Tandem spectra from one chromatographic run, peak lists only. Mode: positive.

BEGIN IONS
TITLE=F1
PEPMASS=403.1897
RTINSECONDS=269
163.0317 21
211.0762 21
229.0874 20
285.0417 18
288.0571 17
332.0280 18
334.1160 26
335.1241 56
371.1082 100
403.1876 88
END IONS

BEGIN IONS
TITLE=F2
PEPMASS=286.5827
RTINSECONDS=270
90.9738 18
150.9506 14
175.0401 26
213.0574 21
220.0249 17
229.0866 100
230.0845 31
245.0702 15
266.0661 42
275.0761 69
END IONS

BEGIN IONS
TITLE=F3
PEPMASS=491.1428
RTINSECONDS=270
229.0446 21
229.0859 25
251.0660 29
259.0972 47
260.0970 34
265.0838 100
267.0959 31
290.0784 30
386.1048 40
395.1233 26
END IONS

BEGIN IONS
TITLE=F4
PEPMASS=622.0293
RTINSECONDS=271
206.9701 13
229.0884 15
243.9440 11
259.0935 12
387.1367 20
401.1085 20
413.2198 11
506.1455 81
550.8332 13
622.0300 100
END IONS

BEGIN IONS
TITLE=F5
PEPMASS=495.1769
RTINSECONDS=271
251.0657 22
252.0784 5
259.1002 7
265.0853 100
266.0909 10
267.1004 46
268.1005 8
269.0783 5
297.0928 4
378.1272 5
END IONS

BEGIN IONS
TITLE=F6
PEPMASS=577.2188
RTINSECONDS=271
81.0306 5
321.1433 7
345.2419 8
346.2454 14
349.1414 100
350.1423 20
END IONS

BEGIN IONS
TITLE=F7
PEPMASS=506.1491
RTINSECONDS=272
229.0871 8
251.0670 41
252.0711 6
259.0961 22
260.0965 7
269.0755 12
281.0771 100
282.0804 22
299.0904 20
401.1018 6
END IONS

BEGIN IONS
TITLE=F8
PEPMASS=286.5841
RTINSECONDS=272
112.9891 28
139.0099 22
152.0621 19
175.0138 30
229.0875 100
244.0648 23
251.0249 20
257.0670 81
266.0706 85
275.0759 85
END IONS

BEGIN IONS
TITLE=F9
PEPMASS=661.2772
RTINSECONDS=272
109.1001 29
177.0505 22
203.1792 23
281.0750 31
288.0868 21
335.1256 39
349.1363 30
379.0662 22
394.1208 25
403.1873 100
END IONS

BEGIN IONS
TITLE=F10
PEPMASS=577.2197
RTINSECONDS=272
321.1458 5
345.2412 13
346.2392 11
349.1407 100
350.1454 24
END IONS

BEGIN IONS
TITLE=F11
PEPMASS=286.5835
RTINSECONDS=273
134.0183 17
229.0849 100
245.0362 17
248.0621 39
257.0645 25
259.0906 24
265.0878 17
266.0691 66
271.0784 20
275.0751 82
END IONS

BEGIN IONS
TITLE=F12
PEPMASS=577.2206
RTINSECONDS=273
125.0542 5
243.1682 4
321.1440 5
345.2411 12
346.2438 8
349.1410 100
350.1414 26
END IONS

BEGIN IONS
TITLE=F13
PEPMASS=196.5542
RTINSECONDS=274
106.0247 14
115.0520 15
143.0272 48
152.0307 40
161.0364 18
167.0363 17
170.0391 100
180.0473 21
182.0512 27
193.0558 37
END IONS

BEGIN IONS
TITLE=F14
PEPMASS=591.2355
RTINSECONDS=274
229.0843 12
243.1731 19
265.0866 22
266.0719 17
267.0775 14
345.2423 22
346.2498 12
349.1399 100
371.1002 30
476.1328 17
END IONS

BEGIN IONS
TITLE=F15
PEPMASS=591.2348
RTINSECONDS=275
81.0304 18
229.0852 26
257.0708 18
275.0723 17
345.2419 28
346.2455 18
349.1373 100
350.1434 25
371.0970 29
371.1274 19
END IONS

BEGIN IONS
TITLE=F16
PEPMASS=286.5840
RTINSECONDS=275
129.0635 12
183.0817 16
188.0443 13
201.0853 13
211.0775 14
229.0847 44
259.0898 18
266.0659 37
274.7912 13
275.0750 100
END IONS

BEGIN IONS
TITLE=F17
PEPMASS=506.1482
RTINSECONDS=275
229.0878 12
251.0691 40
257.0629 6
259.0950 25
265.0841 7
269.0818 6
281.0781 100
282.0821 18
299.0869 18
401.1220 5
END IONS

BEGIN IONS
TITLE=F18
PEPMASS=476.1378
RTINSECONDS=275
229.0840 30
245.1139 10
251.0674 100
252.0684 13
257.0713 5
266.0728 8
269.0796 19
270.0864 4
303.0498 5
371.1057 11
END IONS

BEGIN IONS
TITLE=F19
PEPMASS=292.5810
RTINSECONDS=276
251.0692 100
252.0687 11
269.0786 27
290.0807 7
END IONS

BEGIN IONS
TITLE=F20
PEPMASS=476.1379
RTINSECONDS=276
229.0863 19
251.0294 4
251.0671 100
252.0785 6
269.0768 26
362.0954 4
371.1013 8
END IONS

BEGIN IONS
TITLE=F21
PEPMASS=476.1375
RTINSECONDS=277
229.0867 27
230.0880 7
245.1139 6
251.0663 100
252.0711 7
269.0767 16
END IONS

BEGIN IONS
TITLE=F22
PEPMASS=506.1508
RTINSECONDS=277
229.0479 4
229.0841 12
251.0678 50
252.0738 6
259.0957 30
260.0994 6
265.0792 4
281.0786 100
282.0788 11
299.0895 13
END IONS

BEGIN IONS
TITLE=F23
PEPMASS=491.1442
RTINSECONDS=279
177.0448 14
229.0479 10
229.0838 14
251.0692 32
259.0970 58
260.1030 49
265.0829 100
266.0898 22
267.0981 23
386.1026 26
END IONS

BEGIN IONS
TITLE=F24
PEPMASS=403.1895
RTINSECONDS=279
80.9466 21
89.0608 25
132.9872 22
175.0283 21
187.0419 26
266.0683 32
334.1247 33
335.1263 100
362.0991 27
403.1844 51
END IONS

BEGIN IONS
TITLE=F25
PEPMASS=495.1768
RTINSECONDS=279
251.0696 14
265.0830 100
266.0911 11
267.1009 18
271.1139 4
379.1173 5
END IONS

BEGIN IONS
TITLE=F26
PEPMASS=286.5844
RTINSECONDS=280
83.0834 13
166.0765 16
187.0433 29
229.0864 100
231.0187 11
256.9998 14
257.0625 32
266.0904 20
275.0775 52
276.0766 23
END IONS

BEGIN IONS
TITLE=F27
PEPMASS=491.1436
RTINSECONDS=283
229.0866 34
230.0905 36
251.0649 30
260.0992 52
261.1070 25
265.0862 100
266.0866 42
267.0993 45
290.0779 32
386.1117 58
END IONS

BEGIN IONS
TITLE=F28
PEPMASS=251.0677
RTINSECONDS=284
97.9920 4
137.0581 8
150.8918 4
157.0190 6
180.9510 5
195.0601 8
203.0669 4
211.0960 6
236.9272 4
251.0678 100
END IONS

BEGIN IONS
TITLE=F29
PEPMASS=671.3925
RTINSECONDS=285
81.0312 4
125.0579 11
243.1716 13
343.2326 4
345.2399 51
346.2419 14
347.2443 5
349.1405 100
350.1446 22
END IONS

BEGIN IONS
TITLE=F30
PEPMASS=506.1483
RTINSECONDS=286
229.0835 6
251.0682 45
252.0693 5
259.0956 26
269.0771 7
281.0783 100
282.0821 8
299.0922 22
END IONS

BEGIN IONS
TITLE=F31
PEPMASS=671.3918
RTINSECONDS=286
81.0309 5
125.0588 18
147.1152 4
163.1457 5
243.1768 5
345.2407 55
346.2430 16
349.1416 100
350.1481 13
351.1433 6
END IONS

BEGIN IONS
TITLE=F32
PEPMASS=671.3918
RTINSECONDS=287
81.0311 10
125.0571 9
243.1731 5
244.1713 5
345.2430 35
346.2429 17
349.1406 100
350.1450 22
END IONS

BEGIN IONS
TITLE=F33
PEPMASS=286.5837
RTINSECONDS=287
85.0322 13
111.1153 15
115.0751 12
143.0231 14
154.9663 15
185.0594 34
207.1402 15
229.0863 100
266.0713 62
275.0757 36
END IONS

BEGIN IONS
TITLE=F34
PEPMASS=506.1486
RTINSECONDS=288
229.0882 5
251.0673 42
252.0723 5
259.0963 26
265.0854 6
269.0793 7
281.0785 100
282.0841 10
299.0914 17
END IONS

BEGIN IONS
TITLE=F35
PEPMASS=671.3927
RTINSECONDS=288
81.0305 7
125.0602 5
243.1718 11
345.2404 53
346.2437 16
349.1429 100
350.1462 19
351.1442 5
END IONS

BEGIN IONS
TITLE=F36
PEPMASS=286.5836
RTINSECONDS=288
123.0432 17
143.0250 18
187.0431 14
229.0861 100
231.0237 19
257.0640 39
259.0947 26
266.0699 92
271.0747 15
275.0727 92
END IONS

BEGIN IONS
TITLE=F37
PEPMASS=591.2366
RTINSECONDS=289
81.0341 14
125.0578 11
243.1701 14
265.0815 12
272.0727 12
345.2364 29
349.1421 100
350.1501 13
362.2273 10
371.0995 12
END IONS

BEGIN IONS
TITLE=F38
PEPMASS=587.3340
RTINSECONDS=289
81.0307 54
229.0808 28
243.1721 37
259.0956 36
327.1536 100
328.1575 23
329.1562 30
331.2227 28
345.2423 77
349.1453 42
END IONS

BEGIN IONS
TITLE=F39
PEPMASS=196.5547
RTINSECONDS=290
129.0662 18
134.0202 39
143.0267 40
152.0269 27
161.0348 90
164.0428 17
170.0417 100
179.0450 67
185.0612 23
193.0606 21
END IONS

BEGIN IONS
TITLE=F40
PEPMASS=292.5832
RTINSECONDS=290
251.0685 100
252.0742 13
269.0779 21
270.0849 5
272.0739 5
290.0846 6
END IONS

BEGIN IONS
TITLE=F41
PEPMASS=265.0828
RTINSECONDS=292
84.9556 10
99.0363 11
100.9953 12
139.0457 16
141.0196 11
195.0511 11
200.0621 12
223.1101 20
255.0559 11
265.0794 100
END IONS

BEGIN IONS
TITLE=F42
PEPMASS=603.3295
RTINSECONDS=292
81.0307 11
125.0569 12
183.1006 6
243.1720 31
281.0742 10
345.2402 76
346.2400 23
349.1418 100
350.1433 12
386.1075 8
END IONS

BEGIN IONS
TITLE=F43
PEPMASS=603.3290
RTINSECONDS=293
125.0563 28
126.0608 8
243.1705 31
244.1702 8
281.0793 14
345.2413 81
346.2470 20
349.1406 100
350.1401 13
386.1094 9
END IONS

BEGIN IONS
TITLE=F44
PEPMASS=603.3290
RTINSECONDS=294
81.0292 18
125.0563 25
243.1719 23
244.1778 6
281.0762 17
345.2385 85
346.2432 15
349.1413 100
350.1465 16
386.1066 10
END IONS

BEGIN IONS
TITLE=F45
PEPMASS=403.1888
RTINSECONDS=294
80.9490 51
99.0854 23
145.0868 19
229.0876 27
257.0685 46
335.1277 59
362.0952 28
371.0982 48
378.0029 20
403.1903 100
END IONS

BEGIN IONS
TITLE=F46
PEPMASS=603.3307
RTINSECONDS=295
81.0302 26
125.0573 18
183.0982 10
243.1741 35
281.0745 20
345.2394 97
346.2455 27
349.1388 100
350.1456 12
386.1070 12
END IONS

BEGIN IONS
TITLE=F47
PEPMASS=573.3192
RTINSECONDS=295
81.0297 13
125.0589 17
183.0991 7
243.1697 36
244.1717 14
251.0681 15
345.2400 81
346.2460 28
349.1400 100
379.0666 8
END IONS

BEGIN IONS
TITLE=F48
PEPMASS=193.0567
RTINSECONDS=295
107.0468 17
128.9515 22
132.0038 19
134.0240 21
135.0435 63
150.0115 18
152.0306 71
161.0365 100
170.0393 74
182.0696 22
END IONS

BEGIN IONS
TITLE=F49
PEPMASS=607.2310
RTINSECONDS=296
243.1697 6
281.0798 7
345.2430 12
346.2429 10
349.1418 100
350.1451 25
END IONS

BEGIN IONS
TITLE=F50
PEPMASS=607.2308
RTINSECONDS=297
125.0565 5
281.0775 9
345.2409 12
346.2441 9
349.1414 100
350.1465 23
351.1471 4
386.1077 4
491.1424 4
END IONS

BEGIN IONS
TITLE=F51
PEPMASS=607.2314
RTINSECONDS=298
243.1711 6
281.0760 8
345.2374 6
346.2428 14
349.1411 100
350.1467 20
351.1529 4
END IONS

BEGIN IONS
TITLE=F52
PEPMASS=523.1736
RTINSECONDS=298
229.0867 14
259.0993 18
264.0937 8
265.0826 100
266.0884 9
267.1012 44
268.0983 13
281.0767 42
293.0536 8
297.0898 8
END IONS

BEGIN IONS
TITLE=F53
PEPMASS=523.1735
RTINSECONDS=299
107.0845 7
197.0793 8
265.0824 100
266.0822 12
267.0981 47
272.0662 7
281.0786 46
282.0884 16
299.0880 16
387.1070 10
END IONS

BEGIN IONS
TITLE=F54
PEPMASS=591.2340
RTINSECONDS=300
81.0293 25
243.1709 14
265.0783 12
281.0760 12
345.2409 21
346.2452 20
349.1396 100
350.1531 29
371.1104 14
380.1061 15
END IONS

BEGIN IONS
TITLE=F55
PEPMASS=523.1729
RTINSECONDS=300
259.0942 8
265.0832 100
266.0848 16
267.0992 24
281.0783 32
282.0811 14
411.1306 7
412.1330 6
507.4918 6
521.1460 6
END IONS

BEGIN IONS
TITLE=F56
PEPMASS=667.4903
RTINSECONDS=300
81.0296 9
125.0587 9
183.1027 7
243.1708 40
330.1063 7
343.2185 11
345.2398 100
346.2515 16
349.1422 71
446.0779 6
END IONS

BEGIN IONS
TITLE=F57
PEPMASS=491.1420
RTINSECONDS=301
229.0885 15
230.0652 13
243.1049 17
251.0673 23
259.0938 21
260.0996 33
265.0839 100
266.0876 21
267.0969 31
386.1049 57
END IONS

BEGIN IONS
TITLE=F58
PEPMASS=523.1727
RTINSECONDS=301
163.1447 5
264.1055 7
265.0832 100
266.0883 21
267.0991 27
268.0985 8
281.0772 41
283.0969 5
299.0872 18
411.1367 5
END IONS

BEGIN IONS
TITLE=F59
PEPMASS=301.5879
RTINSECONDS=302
87.0469 19
168.0555 18
169.1248 21
175.0352 42
176.0439 27
189.1373 22
259.0964 19
272.0725 23
281.0725 44
290.0794 100
END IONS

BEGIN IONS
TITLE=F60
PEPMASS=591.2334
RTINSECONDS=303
243.1721 21
265.0803 21
266.0683 25
269.1333 19
335.1283 17
345.2382 21
346.2481 16
349.1376 100
350.1452 21
371.0986 26
END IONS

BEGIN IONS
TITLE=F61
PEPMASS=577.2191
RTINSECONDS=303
243.1743 6
321.1454 6
345.2404 11
346.2411 9
349.1405 100
350.1424 22
END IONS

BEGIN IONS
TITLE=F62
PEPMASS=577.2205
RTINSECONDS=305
81.0324 7
125.0580 4
321.1455 6
345.2374 9
346.2445 15
349.1417 100
350.1469 27
351.1463 6
END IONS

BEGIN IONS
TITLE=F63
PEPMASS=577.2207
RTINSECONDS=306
81.0301 5
125.0566 4
243.1688 5
345.2389 8
346.2409 14
349.1412 100
350.1457 19
351.1443 4
END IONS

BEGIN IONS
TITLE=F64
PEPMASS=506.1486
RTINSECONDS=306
229.0825 5
251.0670 45
259.0963 21
265.0816 8
269.0820 8
281.0777 100
282.0883 6
299.0868 21
401.1108 4
END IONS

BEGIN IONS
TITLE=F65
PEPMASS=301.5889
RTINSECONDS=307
184.0133 56
184.0753 43
188.0396 49
200.0491 49
232.1049 100
256.0518 49
265.0478 41
281.0755 54
290.0811 75
291.1051 38
END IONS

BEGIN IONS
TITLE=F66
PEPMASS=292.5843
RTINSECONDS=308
250.7213 5
251.0675 100
252.0762 12
269.0805 13
277.0698 4
290.0919 4
END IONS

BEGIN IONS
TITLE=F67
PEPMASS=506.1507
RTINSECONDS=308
229.0888 10
251.0685 49
259.0949 25
265.0806 5
269.0774 10
281.0789 100
282.0805 9
299.0894 16
END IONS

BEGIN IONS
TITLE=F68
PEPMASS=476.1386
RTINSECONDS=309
189.0563 4
229.0874 15
251.0680 100
252.0696 16
269.0792 12
371.1024 10
END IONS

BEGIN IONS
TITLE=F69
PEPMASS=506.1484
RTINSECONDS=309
229.0873 7
245.1158 6
251.0678 48
259.0960 26
265.0853 9
269.0793 7
280.1283 7
281.0779 100
282.0797 9
299.0891 16
END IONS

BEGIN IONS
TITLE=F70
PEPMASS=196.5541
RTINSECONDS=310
134.0193 17
143.0254 34
152.0311 54
161.0361 54
170.0402 100
173.0427 12
179.0449 34
182.0515 28
185.0653 9
193.0560 31
END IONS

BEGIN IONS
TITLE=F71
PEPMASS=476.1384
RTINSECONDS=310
229.0867 26
230.0885 5
251.0675 100
252.0684 10
269.0798 21
371.1055 5
END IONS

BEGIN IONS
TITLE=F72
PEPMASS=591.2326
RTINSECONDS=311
81.0298 14
243.1682 15
253.1280 12
265.0910 23
267.1216 24
268.0498 14
349.1404 100
350.1524 16
371.0916 15
412.1112 11
END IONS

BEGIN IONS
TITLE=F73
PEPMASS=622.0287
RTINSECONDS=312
132.9854 12
229.9213 15
248.0575 10
259.0977 16
263.0631 11
296.2546 17
361.2293 19
410.1174 18
477.9985 14
622.0284 100
END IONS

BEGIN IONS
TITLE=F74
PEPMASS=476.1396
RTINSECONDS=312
175.0352 4
187.0421 4
229.0853 19
230.0878 6
248.0594 5
251.0665 100
252.0683 9
269.0789 23
371.1015 8
END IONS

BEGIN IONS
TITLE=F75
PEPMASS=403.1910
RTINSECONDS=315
257.0604 44
334.1163 44
335.1264 22
337.0035 26
371.1038 100
378.3891 19
384.0995 17
393.1231 20
394.1225 29
403.1900 44
END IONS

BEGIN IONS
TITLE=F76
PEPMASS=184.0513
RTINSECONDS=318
76.9913 25
84.9575 25
97.9673 30
124.0390 33
141.9611 39
152.0302 96
159.9673 66
161.0378 41
165.0619 26
170.0414 100
END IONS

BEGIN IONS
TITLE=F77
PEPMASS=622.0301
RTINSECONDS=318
181.0794 24
259.0940 18
303.1898 23
361.2338 23
386.1017 32
401.1212 36
410.1159 21
477.9873 22
506.1485 26
622.0307 100
END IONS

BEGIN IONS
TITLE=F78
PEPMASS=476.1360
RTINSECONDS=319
229.0850 21
251.0673 100
269.0780 15
END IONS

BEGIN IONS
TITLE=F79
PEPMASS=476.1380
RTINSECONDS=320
229.0887 16
248.0577 4
251.0672 100
252.0714 11
266.0717 5
269.0751 9
371.1081 13
END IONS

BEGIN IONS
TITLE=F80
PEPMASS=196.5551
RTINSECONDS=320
134.0180 9
143.0829 9
152.0278 63
156.0441 9
161.0348 100
170.0417 73
179.0458 50
182.0503 32
184.0542 21
193.0550 49
END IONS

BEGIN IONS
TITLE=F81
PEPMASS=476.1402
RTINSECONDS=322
229.0871 22
251.0692 100
252.0704 13
257.0740 6
269.0768 26
371.1081 9
END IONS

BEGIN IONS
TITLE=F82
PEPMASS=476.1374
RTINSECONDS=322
189.0656 4
229.0844 15
249.1393 5
251.0676 100
252.0690 11
269.0794 15
371.0995 6
END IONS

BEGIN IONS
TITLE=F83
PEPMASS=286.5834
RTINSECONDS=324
187.0353 20
213.0508 20
229.0862 100
256.0786 19
259.9807 11
266.0682 59
273.0637 17
275.0784 47
276.0866 15
285.0450 12
END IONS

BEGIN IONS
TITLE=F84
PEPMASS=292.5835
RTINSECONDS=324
143.0508 4
251.0668 100
252.0728 18
253.1051 4
269.0776 18
286.0656 4
END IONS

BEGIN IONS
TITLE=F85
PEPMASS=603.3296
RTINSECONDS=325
81.0299 32
125.0578 26
243.1723 44
281.0766 14
282.0851 6
345.2404 99
346.2442 19
349.1405 100
350.1487 13
491.1431 5
END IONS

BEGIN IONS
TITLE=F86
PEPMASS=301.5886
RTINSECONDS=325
147.0433 17
158.0028 14
176.0438 14
229.0853 20
242.0777 13
258.0755 17
259.0243 14
266.0556 14
289.9747 15
290.0816 100
END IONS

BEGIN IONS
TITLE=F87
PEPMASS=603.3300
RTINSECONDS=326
81.0301 17
125.0563 19
243.1689 26
281.0765 9
327.1623 5
345.2380 63
346.2446 20
349.1408 100
350.1460 10
491.6502 6
END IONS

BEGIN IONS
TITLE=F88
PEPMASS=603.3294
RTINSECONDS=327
125.0579 12
243.1720 28
244.1756 10
281.0764 13
345.2399 64
346.2458 23
349.1404 100
350.1459 15
386.1116 7
491.1465 7
END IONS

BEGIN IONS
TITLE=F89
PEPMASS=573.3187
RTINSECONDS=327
81.0311 10
125.0576 16
243.1712 50
251.0702 11
259.0969 8
345.2413 99
346.2426 27
349.1410 100
350.1429 8
379.0742 9
END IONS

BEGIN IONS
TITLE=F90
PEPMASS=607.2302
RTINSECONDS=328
81.0298 7
243.1713 7
281.0818 10
345.2401 14
346.2443 11
349.1401 100
350.1434 28
386.1060 6
491.1371 4
END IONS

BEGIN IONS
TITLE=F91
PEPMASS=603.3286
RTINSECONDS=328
81.0307 14
125.0565 22
143.0701 7
243.1717 33
281.0794 8
345.2378 55
346.2432 13
349.0952 6
349.1402 100
350.1419 10
END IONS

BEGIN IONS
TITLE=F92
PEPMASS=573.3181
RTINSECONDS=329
81.0309 12
125.0585 19
163.1471 8
243.1705 20
244.1753 8
327.1620 8
345.2375 93
346.2442 14
349.1403 100
350.1478 16
END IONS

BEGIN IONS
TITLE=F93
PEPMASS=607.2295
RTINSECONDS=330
243.1749 5
281.0777 5
345.2407 11
346.2446 19
349.1412 100
350.1442 27
491.1464 6
END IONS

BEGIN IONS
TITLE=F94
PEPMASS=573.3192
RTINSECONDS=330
125.0559 21
163.1478 6
243.1717 30
251.0697 8
331.0430 9
345.2381 100
346.2462 9
349.1402 99
350.1460 9
351.0768 6
END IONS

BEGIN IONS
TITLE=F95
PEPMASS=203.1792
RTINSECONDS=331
95.0842 21
109.0983 34
133.0980 19
147.1135 32
159.0419 16
175.0371 22
181.0340 15
190.0749 16
200.0502 18
203.1814 100
END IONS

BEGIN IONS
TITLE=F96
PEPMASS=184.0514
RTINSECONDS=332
113.9655 67
118.9680 30
143.0239 62
143.1841 28
152.0335 60
159.9713 35
161.0353 40
169.0432 37
170.0416 100
179.0502 57
END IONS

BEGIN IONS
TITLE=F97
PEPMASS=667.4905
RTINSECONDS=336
81.0295 21
211.0600 11
243.1719 49
343.2440 11
345.2408 100
346.2483 20
349.1412 89
350.1414 15
369.0291 9
435.1303 12
END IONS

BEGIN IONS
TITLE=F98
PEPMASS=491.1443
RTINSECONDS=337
229.0843 13
251.0678 24
259.0963 38
260.0978 39
265.0825 100
266.0837 10
267.1009 22
386.1093 44
395.1169 15
491.1455 11
END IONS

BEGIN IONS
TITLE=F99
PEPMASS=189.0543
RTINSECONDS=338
95.0870 42
131.0471 47
133.0665 48
159.0442 61
167.9446 63
173.9812 60
175.0615 100
176.0373 60
179.0313 66
183.0567 50
END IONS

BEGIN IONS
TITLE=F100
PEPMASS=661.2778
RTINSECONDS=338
303.0533 13
320.9716 11
335.1332 21
336.1330 14
349.1402 14
403.1923 100
404.1836 24
419.1585 11
548.1888 11
600.1998 11
END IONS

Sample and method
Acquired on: maXis 4G
Study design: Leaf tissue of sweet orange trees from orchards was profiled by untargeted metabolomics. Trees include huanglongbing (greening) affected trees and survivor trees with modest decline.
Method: maXis 4G LC-MS
Run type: blank
Title: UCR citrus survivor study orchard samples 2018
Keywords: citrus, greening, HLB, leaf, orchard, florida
